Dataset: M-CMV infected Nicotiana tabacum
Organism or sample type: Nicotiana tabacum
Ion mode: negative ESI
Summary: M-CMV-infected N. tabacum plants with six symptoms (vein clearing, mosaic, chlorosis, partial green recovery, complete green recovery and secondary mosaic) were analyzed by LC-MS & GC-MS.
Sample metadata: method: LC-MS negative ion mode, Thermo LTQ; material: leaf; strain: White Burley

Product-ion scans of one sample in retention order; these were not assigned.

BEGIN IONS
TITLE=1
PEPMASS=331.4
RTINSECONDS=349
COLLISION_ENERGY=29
313.3 100
314.3 24
331.4 28
END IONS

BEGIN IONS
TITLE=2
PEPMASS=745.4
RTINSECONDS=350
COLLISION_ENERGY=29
249.1 46
277.2 100
485.2 5
507.3 21
508.4 5
513.3 9
743.8 5
END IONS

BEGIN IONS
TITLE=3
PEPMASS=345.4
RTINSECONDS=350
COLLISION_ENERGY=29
313.2 100
314.2 23
331.2 28
332.4 8
END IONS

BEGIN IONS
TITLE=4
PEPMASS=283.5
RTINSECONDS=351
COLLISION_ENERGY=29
156.0 4
219.0 3
239.0 16
250.3 6
251.6 6
264.0 5
265.3 79
266.4 12
268.3 6
283.2 100
END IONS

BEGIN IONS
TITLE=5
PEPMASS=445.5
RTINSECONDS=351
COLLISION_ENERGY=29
190.9 12
295.3 5
313.3 100
314.3 22
331.3 20
332.3 5
415.4 39
416.4 12
427.4 15
428.4 5
END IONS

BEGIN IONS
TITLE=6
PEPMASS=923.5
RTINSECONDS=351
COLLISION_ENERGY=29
482.3 6
497.2 8
526.2 10
541.3 100
555.2 16
613.3 27
614.3 13
891.6 6
893.6 74
894.7 28
END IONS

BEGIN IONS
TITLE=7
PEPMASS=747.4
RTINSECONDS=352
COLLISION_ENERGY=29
249.1 49
250.2 6
277.2 100
278.1 13
485.1 5
513.2 9
END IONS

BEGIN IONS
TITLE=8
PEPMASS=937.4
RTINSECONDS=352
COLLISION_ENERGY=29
379.1 3
497.2 3
555.2 28
628.3 4
657.2 3
878.5 10
905.7 3
907.6 100
908.6 6
909.5 4
END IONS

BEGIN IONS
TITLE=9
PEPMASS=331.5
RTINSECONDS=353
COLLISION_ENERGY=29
313.3 100
314.3 23
331.3 26
END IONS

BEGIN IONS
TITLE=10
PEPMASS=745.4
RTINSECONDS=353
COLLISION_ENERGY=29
249.2 46
277.2 100
485.2 5
507.3 33
508.3 8
513.2 11
END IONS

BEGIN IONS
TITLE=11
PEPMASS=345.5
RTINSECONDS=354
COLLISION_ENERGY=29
313.3 100
314.3 24
331.3 30
332.3 8
END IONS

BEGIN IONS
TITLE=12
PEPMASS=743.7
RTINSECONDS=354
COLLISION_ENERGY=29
279.1 8
415.3 3
489.4 3
507.3 100
508.3 12
609.6 3
610.7 3
741.7 14
743.8 12
END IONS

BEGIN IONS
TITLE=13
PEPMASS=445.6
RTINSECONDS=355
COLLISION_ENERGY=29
190.9 13
295.2 5
313.3 100
314.3 21
331.3 20
332.4 5
415.3 40
416.3 13
427.4 13
428.5 6
END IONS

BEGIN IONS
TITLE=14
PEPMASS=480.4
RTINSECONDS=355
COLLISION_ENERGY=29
408.4 8
409.5 100
410.4 10
421.2 3
423.5 8
424.4 67
425.3 17
437.4 4
END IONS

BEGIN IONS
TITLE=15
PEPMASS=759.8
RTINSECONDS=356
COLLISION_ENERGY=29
627.6 100
628.7 42
END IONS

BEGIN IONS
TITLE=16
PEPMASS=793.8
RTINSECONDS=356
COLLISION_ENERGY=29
224.9 5
537.3 100
538.3 27
539.3 6
555.4 3
700.8 7
701.7 16
702.6 7
703.6 2
END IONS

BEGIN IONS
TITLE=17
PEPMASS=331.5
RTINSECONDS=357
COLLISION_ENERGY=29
313.4 100
314.3 20
331.3 26
END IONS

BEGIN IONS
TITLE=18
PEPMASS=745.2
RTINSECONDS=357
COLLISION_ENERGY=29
249.2 28
277.1 59
279.1 6
505.4 4
506.7 30
507.4 100
508.3 26
509.3 5
513.2 5
743.6 8
END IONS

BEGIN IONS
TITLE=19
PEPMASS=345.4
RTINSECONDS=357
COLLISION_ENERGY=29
313.2 100
314.3 24
331.3 31
332.4 7
END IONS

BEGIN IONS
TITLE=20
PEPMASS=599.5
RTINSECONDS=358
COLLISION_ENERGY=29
523.5 5
541.5 100
581.4 82
END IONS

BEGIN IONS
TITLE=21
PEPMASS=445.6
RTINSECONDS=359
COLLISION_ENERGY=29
190.9 13
295.3 5
313.3 100
314.3 20
331.3 20
332.4 5
415.4 38
416.4 13
427.5 15
428.4 6
END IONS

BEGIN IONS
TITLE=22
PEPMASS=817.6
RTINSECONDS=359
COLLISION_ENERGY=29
537.4 100
538.4 30
539.5 4
559.4 17
560.6 11
561.3 46
562.4 13
815.6 5
END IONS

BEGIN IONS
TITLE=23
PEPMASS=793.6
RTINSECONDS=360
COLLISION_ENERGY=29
224.9 5
537.4 100
538.4 26
555.4 3
701.7 4
END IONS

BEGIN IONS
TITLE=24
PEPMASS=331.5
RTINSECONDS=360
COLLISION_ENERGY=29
313.3 100
314.3 24
331.3 26
END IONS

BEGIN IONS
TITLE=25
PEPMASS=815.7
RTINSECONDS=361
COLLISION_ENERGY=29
537.3 100
538.4 24
559.4 74
560.4 18
577.4 3
END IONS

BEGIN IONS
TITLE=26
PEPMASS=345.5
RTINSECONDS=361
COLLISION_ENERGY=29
313.3 100
314.3 24
331.3 29
332.4 8
END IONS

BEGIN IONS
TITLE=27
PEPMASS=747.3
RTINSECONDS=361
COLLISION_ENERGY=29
249.1 18
251.0 45
255.3 8
277.1 100
279.2 10
281.2 10
487.1 6
509.4 9
513.1 9
655.7 7
END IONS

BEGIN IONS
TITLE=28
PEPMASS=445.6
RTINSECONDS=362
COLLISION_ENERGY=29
191.0 13
295.2 5
313.3 100
314.2 22
331.4 20
332.4 5
415.3 39
416.4 14
427.5 14
428.5 5
END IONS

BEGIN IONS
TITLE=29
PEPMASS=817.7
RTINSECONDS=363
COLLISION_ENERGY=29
537.4 96
538.4 29
539.4 10
555.5 4
559.3 100
560.4 35
561.3 16
562.4 3
577.5 3
815.6 20
END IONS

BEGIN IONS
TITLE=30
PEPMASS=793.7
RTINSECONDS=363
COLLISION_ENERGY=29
225.0 5
537.3 100
538.3 23
539.4 4
555.4 3
700.9 3
701.7 9
702.8 3
END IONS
